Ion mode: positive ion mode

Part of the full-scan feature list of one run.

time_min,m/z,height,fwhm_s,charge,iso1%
0.72,643.824,1.7e2,3,-,-
0.72,183.960,1.7e2,4,-,-
0.72,672.787,1.7e2,4,1,66
0.72,414.867,1.3e2,4,-,-
0.72,612.845,1.1e2,3,-,-
0.72,299.892,1.0e2,4,-,-
0.72,269.940,9.1e1,4,-,-
0.72,231.919,8.3e1,4,-,-
0.72,255.934,8.0e1,4,-,-
0.73,111.013,3.6e2,5,-,-
0.76,322.851,4.5e2,2,-,-
0.77,526.722,3.1e2,3,-,-
0.77,442.770,2.7e2,3,-,-
0.77,528.717,1.6e2,3,-,-
0.77,610.675,1.0e2,3,-,-
0.78,542.695,5.0e2,3,-,-
0.78,544.693,2.7e2,3,-,-
0.78,460.743,2.1e2,3,-,-
0.78,190.911,1.2e2,3,-,-
0.79,380.747,4.6e2,2,-,-
0.79,632.605,2.9e2,2,-,-
0.79,716.561,2.7e2,3,-,-
0.79,464.702,2.3e2,3,-,-
0.79,548.657,2.3e2,2,-,-
0.79,718.557,2.2e2,2,-,-
0.79,634.602,2.2e2,4,-,-
0.79,364.774,1.9e2,3,-,-
0.79,290.834,2.2e3,2,-,-
0.79,206.877,1.5e3,3,-,-
0.79,122.926,1.0e3,4,-,-
0.79,292.836,8.1e2,3,-,-
0.79,208.882,4.9e2,3,-,-
0.79,124.927,2.1e2,3,-,-
0.79,806.476,1.9e2,2,-,-
0.79,808.480,1.2e2,2,-,-
0.79,874.452,1.1e2,3,-,-
0.79,892.443,9.3e1,4,-,-
0.79,710.576,8.1e1,4,-,-
0.79,1006.381,7.8e1,3,-,-
0.80,622.592,1.4e2,3,-,-
0.82,222.024,3.2e2,2,-,-
0.82,175.118,2.4e2,2,-,-
0.83,104.104,6.5e2,2,-,-
0.83,185.030,3.6e2,2,-,-
0.83,340.787,1.2e2,2,-,-
0.83,105.116,1.1e2,3,-,-
0.84,174.894,2.1e2,6,-,-
0.84,484.677,1.2e2,2,-,-
0.85,258.102,2.9e2,3,-,-
0.85,184.074,1.5e2,5,-,-
0.85,148.059,5.9e2,4,-,-
0.85,130.050,4.4e2,4,-,-
0.85,102.060,1.3e2,4,-,-
0.86,215.015,2.0e2,4,-,-
0.86,104.074,1.5e2,2,-,-
0.87,219.021,2.0e2,3,-,-
0.87,147.078,1.7e2,5,-,-
0.89,455.088,1.0e3,3,1,19
0.89,564.176,8.7e1,2,-,-
0.92,263.005,4.9e2,6,1,13
0.92,148.062,2.4e2,5,-,-
0.92,1407.297,1.1e2,2,-,-
0.92,161.095,8.3e1,3,-,-
0.93,348.050,1.2e3,2,-,-
0.93,543.096,6.9e2,3,1,23
0.93,335.050,4.5e2,2,-,-
0.93,325.099,3.4e2,3,-,-
0.93,276.111,2.8e2,2,-,-
0.93,116.073,2.7e2,3,-,-
0.93,127.042,1.7e2,3,-,-
0.93,1065.219,1.7e2,3,-,-
0.93,484.088,1.6e2,3,-,-
0.93,277.096,1.4e2,3,-,-
0.93,707.164,1.4e2,3,-,-
0.93,123.059,1.3e2,3,-,-
0.93,145.051,1.2e2,3,-,-
0.93,147.076,1.1e2,4,-,-
0.94,381.041,3.3e3,2,-,-
0.94,382.057,1.1e3,4,-,-
0.94,383.058,8.5e2,4,1,18
0.94,365.086,6.1e2,4,-,-
0.94,643.125,1.8e2,3,-,-
0.94,724.147,1.3e2,4,-,-
0.94,366.094,1.2e2,3,-,-
0.94,514.096,1.2e2,3,-,-
0.94,307.067,1.1e2,4,-,-
0.94,738.096,9.2e1,3,1,54
0.94,503.178,8.4e1,3,-,-
0.94,332.119,7.7e1,4,-,-
0.95,613.113,1.4e2,3,-,-
0.96,460.173,2.4e2,4,1,26
0.96,277.021,1.3e2,7,-,-
0.96,229.149,1.1e2,2,-,-
0.96,859.055,9.8e1,4,-,-
0.97,118.089,2.7e2,3,-,-
1.00,242.983,3.4e2,4,-,-
1.00,280.934,8.5e1,4,-,-
1.32,118.089,2.7e2,3,1,8
1.32,484.086,1.8e2,3,-,-
1.33,348.050,1.1e3,3,1,18
1.33,277.024,1.0e2,4,-,-
1.33,146.094,9.6e1,2,-,-
1.34,185.006,1.4e2,5,-,-
1.42,150.060,1.4e2,6,1,16
1.42,133.035,9.0e1,6,-,-
1.48,449.943,7.7e1,4,-,-
1.49,169.012,2.0e2,4,1,13
1.49,242.983,2.0e2,4,-,-
1.51,409.001,8.6e1,5,-,-
1.51,393.964,2.4e2,4,1,16
1.51,129.021,2.0e2,5,-,-
1.51,437.949,1.9e2,5,-,-
1.51,139.004,1.7e2,4,1,10
1.53,337.076,2.1e2,3,2,23
1.56,229.151,8.4e1,5,-,-
1.79,123.046,3.5e2,12,1,10
1.81,322.070,4.6e2,3,1,22
1.81,643.126,3.8e2,3,-,-
1.83,332.116,2.4e2,3,-,-
1.85,229.150,9.8e1,8,-,-
1.88,182.075,7.0e2,4,-,-
1.88,613.116,7.0e2,4,1,26
1.88,165.052,5.2e2,5,-,-
1.88,307.066,5.1e2,5,2,32
1.88,136.077,2.8e2,4,1,11
1.88,484.091,1.7e2,3,-,-
1.88,308.071,1.5e2,3,-,-
1.88,147.046,1.1e2,4,-,-
1.88,183.082,1.0e2,4,-,-
1.88,166.059,8.4e1,5,-,-
1.89,613.121,5.6e2,5,1,33
1.89,101.027,1.5e2,5,-,-
1.89,355.054,9.9e1,4,-,-
1.89,269.155,8.4e1,2,-,-
1.89,130.053,8.0e1,8,-,-
1.91,241.149,8.2e1,4,-,-
1.92,170.044,7.6e1,4,-,-
1.94,348.057,2.5e2,4,1,14
1.95,132.100,5.6e2,3,-,-
1.98,269.100,3.9e2,3,-,-
1.98,136.063,3.2e2,3,1,7
2.04,152.061,9.2e1,5,-,-
2.05,133.107,1.1e2,4,-,-
2.11,346.100,1.3e2,4,-,-
2.12,334.148,1.3e2,3,-,-
2.16,229.151,1.6e2,3,-,-
2.22,150.056,9.6e1,3,-,-
2.27,203.136,1.1e2,3,-,-
2.32,189.122,9.0e1,3,-,-
2.44,158.963,8.2e1,32,-,-
2.46,247.123,1.2e2,3,-,-
2.55,167.090,3.4e2,3,-,-
2.55,121.087,2.4e2,3,-,-
2.55,131.053,1.3e2,3,-,-
2.55,149.063,8.6e1,2,-,-
2.66,203.136,9.9e1,3,-,-
2.67,281.140,1.8e2,2,1,21
2.70,308.083,7.7e1,8,-,-
2.72,158.963,7.7e1,10,-,-
2.73,219.129,2.3e2,3,-,-
2.74,279.125,7.8e1,4,-,-
2.77,219.046,1.5e2,4,-,-
2.77,404.129,9.2e1,2,1,22
2.85,203.136,1.5e2,2,-,-
2.85,233.144,1.3e2,3,-,-
2.86,219.049,1.2e2,4,-,-
2.92,474.145,8.4e2,3,1,26
2.93,319.126,8.0e1,3,-,-
3.04,298.086,2.8e2,3,-,-
3.05,501.094,3.0e2,3,-,-
3.09,231.164,1.1e2,3,-,-
3.09,253.112,7.6e1,3,-,-
3.09,235.141,1.2e2,3,-,-
3.14,448.166,1.0e3,3,1,28
3.15,700.107,8.1e1,3,-,-
3.20,205.091,5.7e2,3,1,14
3.20,146.063,7.7e1,3,-,-
3.23,307.157,1.7e2,3,-,-
3.26,561.205,3.3e2,2,1,31
3.30,359.213,1.5e2,2,1,23
3.34,261.138,9.0e1,3,-,-
3.35,231.165,3.0e2,3,-,-
3.46,787.167,1.1e2,4,-,-
3.47,158.963,8.9e1,58,-,-
3.50,611.120,1.5e2,4,-,-
3.57,438.168,1.6e2,3,-,-
3.59,693.031,3.1e2,4,-,-
3.60,582.116,2.4e3,3,1,30
3.60,1161.193,2.3e2,3,-,-
3.60,613.091,2.2e2,4,-,-
3.60,563.110,1.7e2,4,-,-
3.60,608.066,7.9e1,3,-,-
3.61,580.101,1.4e2,3,-,-
3.61,579.097,1.1e2,4,-,-
3.64,177.055,1.7e2,4,-,-
3.66,449.083,1.7e2,4,-,-
3.67,467.092,1.6e2,4,-,-
3.71,743.156,1.1e2,5,-,-
3.76,408.161,2.4e2,3,-,-
3.77,595.125,2.3e2,5,-,-
3.78,595.119,2.0e2,5,-,-
3.79,1215.109,1.6e2,4,-,-
3.79,265.147,1.4e2,3,-,-
3.79,583.635,1.3e2,3,-,-
3.79,1214.104,1.3e2,4,-,-
3.79,607.560,7.7e1,5,-,-
3.80,581.075,7.4e3,2,-,-
3.80,582.114,4.9e3,4,1,37
3.80,1161.197,5.6e2,3,1,57
3.80,1741.281,5.5e2,3,1,78
3.80,563.100,3.1e2,3,-,-
3.80,583.329,1.6e2,3,-,-
3.80,582.648,1.3e2,4,-,-
3.80,608.070,8.5e1,7,1,55
3.81,580.104,3.2e2,5,-,-
3.81,579.095,2.9e2,4,-,-
3.81,613.099,2.1e2,6,-,-
3.84,727.152,7.7e1,3,-,-
3.85,408.159,2.4e2,3,-,-
3.85,603.092,8.0e1,3,-,-
3.86,581.096,5.9e3,3,-,-
3.86,563.105,1.9e2,3,-,-
3.88,547.110,1.7e2,3,-,-
3.88,1145.195,1.4e2,3,-,-
3.90,565.112,4.1e3,4,1,49
3.90,723.040,2.1e2,3,1,35
3.90,233.080,1.2e2,2,-,-
3.92,612.124,4.8e3,4,1,37
3.92,449.082,4.1e2,3,1,26
3.92,610.113,3.0e2,3,-,-
3.92,1221.204,2.9e2,3,1,65
3.92,613.893,1.5e2,2,-,-
3.92,1274.105,1.3e2,4,1,107
3.92,1831.299,1.1e2,2,1,99
3.92,615.111,9.9e1,4,-,-
3.93,643.109,1.8e2,3,1,38
3.93,664.024,1.8e2,4,-,-
3.93,609.102,1.6e2,3,-,-
3.93,633.098,8.6e1,4,-,-
3.94,665.031,1.5e2,4,1,44
3.95,515.108,1.3e2,3,-,-
3.97,757.169,8.3e1,5,-,-
3.97,727.153,2.5e2,4,1,37
3.99,595.123,2.8e2,5,-,-
4.00,337.041,1.3e2,4,-,-
4.00,582.125,9.0e1,5,-,-
4.01,337.047,1.3e2,3,-,-
4.03,652.763,1.8e2,2,2,72
4.05,1182.107,1.4e2,2,-,-
4.06,566.115,5.3e3,3,1,39
4.06,1693.304,4.8e2,2,1,91
4.06,1129.208,4.5e2,3,1,57
4.06,245.180,2.7e2,3,-,-
4.06,566.821,1.9e2,3,-,-
4.06,1696.308,9.8e1,3,-,-
4.06,1747.194,9.2e1,2,-,-
4.07,547.108,5.4e2,3,1,34
4.07,565.679,7.9e1,3,-,-
4.08,729.999,1.6e2,3,1,71
4.08,787.168,8.1e1,3,-,-
4.08,727.152,7.7e1,5,1,43
4.09,340.057,8.1e2,4,-,-
4.09,433.996,9.7e1,4,-,-
4.09,437.970,9.4e1,4,-,-
4.10,611.120,2.9e2,4,-,-
4.12,450.086,8.8e2,4,1,27
4.12,448.075,1.6e2,2,-,-
4.12,431.073,9.4e1,3,-,-
4.14,773.137,8.5e1,3,-,-
4.16,565.099,5.9e3,2,-,-
4.16,566.119,2.8e3,4,1,30
4.16,547.109,3.0e2,4,1,28
4.16,1129.212,8.9e1,3,-,-
4.21,595.122,3.0e3,3,-,-
4.25,236.169,6.3e2,2,-,-
4.25,237.180,9.8e1,3,-,-
4.28,649.042,1.9e2,4,-,-
4.28,597.369,1.5e2,4,-,-
4.28,617.106,1.0e2,5,-,-
4.29,596.129,4.7e3,3,1,36
4.29,433.089,4.9e2,3,1,23
4.30,1242.123,1.7e2,4,1,108
4.34,480.193,1.1e3,3,1,28
4.35,611.123,7.7e1,6,-,-
4.37,565.114,2.0e2,5,-,-
4.38,179.068,1.6e2,3,-,-
4.39,758.142,2.9e3,3,1,32
4.39,756.142,8.7e1,2,-,-
4.39,811.054,7.6e1,2,-,-
4.41,787.146,5.7e3,4,1,37
4.41,626.723,1.3e2,3,-,-
4.42,626.137,5.0e3,3,1,34
4.42,482.209,6.0e2,3,1,29
4.42,463.097,2.7e2,3,1,26
4.42,679.045,1.4e2,4,-,-
4.42,1302.139,9.8e1,4,-,-
4.42,647.113,9.7e1,4,-,-
4.42,1303.158,9.5e1,2,-,-
4.42,819.135,8.3e1,4,1,50
4.43,678.044,1.6e2,3,-,-
4.45,535.109,7.7e2,3,1,28
4.46,480.192,7.9e2,3,-,-
4.46,481.201,2.5e2,4,-,-
4.50,482.209,4.0e2,3,1,31
4.51,801.160,9.1e1,3,-,-
4.51,771.160,8.0e1,5,-,-
4.52,683.095,1.6e3,3,1,29
4.52,653.092,2.3e2,4,1,32
4.52,596.127,1.3e2,4,1,28
4.53,332.206,8.7e1,3,-,-
4.55,279.159,1.6e2,4,1,20
4.56,433.088,5.7e2,3,1,25
4.59,787.150,1.6e2,3,-,-
4.62,347.148,1.1e2,4,-,-
4.63,581.118,1.0e2,4,-,-
4.63,339.057,4.3e2,3,1,22
4.65,503.158,1.1e3,3,1,30
4.65,757.139,3.6e2,3,1,43
4.65,311.115,3.0e2,4,1,27
4.65,323.115,2.6e2,3,-,-
4.65,538.195,2.2e2,3,1,34
4.65,358.122,8.4e1,4,-,-
4.65,543.148,7.7e1,3,-,-
4.66,341.123,2.7e2,3,1,28
4.66,593.112,2.4e2,4,1,35
4.66,758.144,1.9e2,3,-,-
4.66,520.161,1.3e2,4,-,-
4.66,609.144,7.9e1,4,-,-
4.68,787.146,2.1e2,3,1,37
4.68,147.044,3.5e2,3,-,-
4.68,331.140,1.3e2,3,-,-
4.68,165.056,8.8e1,3,-,-
4.69,577.119,8.4e1,12,-,-
4.72,463.096,7.4e2,3,1,28
4.74,449.082,4.8e2,4,-,-
4.74,339.058,2.3e2,3,-,-
4.76,479.092,1.1e2,4,-,-
4.77,321.046,1.6e2,4,-,-
4.84,147.045,1.3e2,4,-,-
4.84,823.136,7.8e1,2,-,-
4.84,855.083,7.6e1,3,-,-
4.85,802.167,4.6e3,4,1,34
4.86,741.148,4.8e3,3,1,40
4.86,331.065,7.2e2,3,1,22
4.86,1571.285,8.2e1,4,1,86
4.86,177.055,7.9e1,5,-,-
4.87,772.157,5.3e3,4,1,33
4.87,493.101,7.0e2,3,1,28
4.87,1541.287,7.9e1,4,1,90
4.88,825.066,1.1e2,5,-,-
4.88,793.136,9.6e1,4,-,-
4.91,655.137,5.1e2,4,1,36
4.91,385.109,1.1e2,4,-,-
4.95,515.124,2.2e2,3,1,39
5.01,569.280,9.3e1,3,1,42
5.04,639.146,1.5e3,3,1,33
5.06,609.141,1.7e2,4,-,-
5.07,595.128,9.1e1,2,1,42
5.10,577.116,9.1e2,4,-,-
5.12,625.132,7.4e2,3,1,28
5.12,741.147,6.0e2,4,1,41
5.12,317.016,1.4e2,4,1,14
5.13,569.150,1.4e2,4,-,-
5.13,158.962,1.1e2,40,-,-
5.14,595.131,1.5e2,4,-,-
5.15,801.160,2.9e2,2,1,49
5.16,772.154,3.0e2,5,1,31
5.17,771.157,7.8e2,4,1,38
5.17,799.114,9.9e1,3,-,-
5.18,639.149,7.9e1,3,-,-
5.23,353.070,6.2e2,4,1,19
5.26,859.124,1.4e3,3,1,41
5.26,891.109,7.6e1,3,-,-
5.29,492.098,1.6e2,2,-,-
5.29,829.118,1.6e2,6,1,47
5.29,493.085,4.5e3,3,-,-
5.29,494.098,2.0e3,4,-,-
5.29,985.179,1.6e3,3,1,50
5.29,495.112,6.6e2,3,-,-
5.29,331.068,1.2e2,5,-,-
5.30,1038.089,1.2e2,4,-,-
5.31,496.107,1.3e2,4,-,-
5.33,463.098,5.2e2,3,1,23
5.33,214.177,1.6e2,4,-,-
5.34,845.141,8.4e1,2,1,51
5.35,191.140,1.4e2,4,-,-
5.35,393.170,9.6e1,4,-,-
5.36,133.106,8.0e1,4,-,-
5.51,831.166,4.9e2,3,1,39
5.51,744.165,1.2e2,4,-,-
5.52,493.103,6.4e2,4,1,30
5.52,745.145,1.7e2,5,1,44
5.53,689.157,8.0e2,4,1,39
5.53,719.166,7.5e2,4,1,35
5.54,515.122,2.4e2,4,1,37
5.56,801.168,7.8e1,4,1,44
5.63,659.150,1.9e2,3,-,-
5.64,719.165,1.4e2,5,-,-
5.67,801.160,4.9e2,5,1,45
5.72,689.158,8.8e2,5,1,35
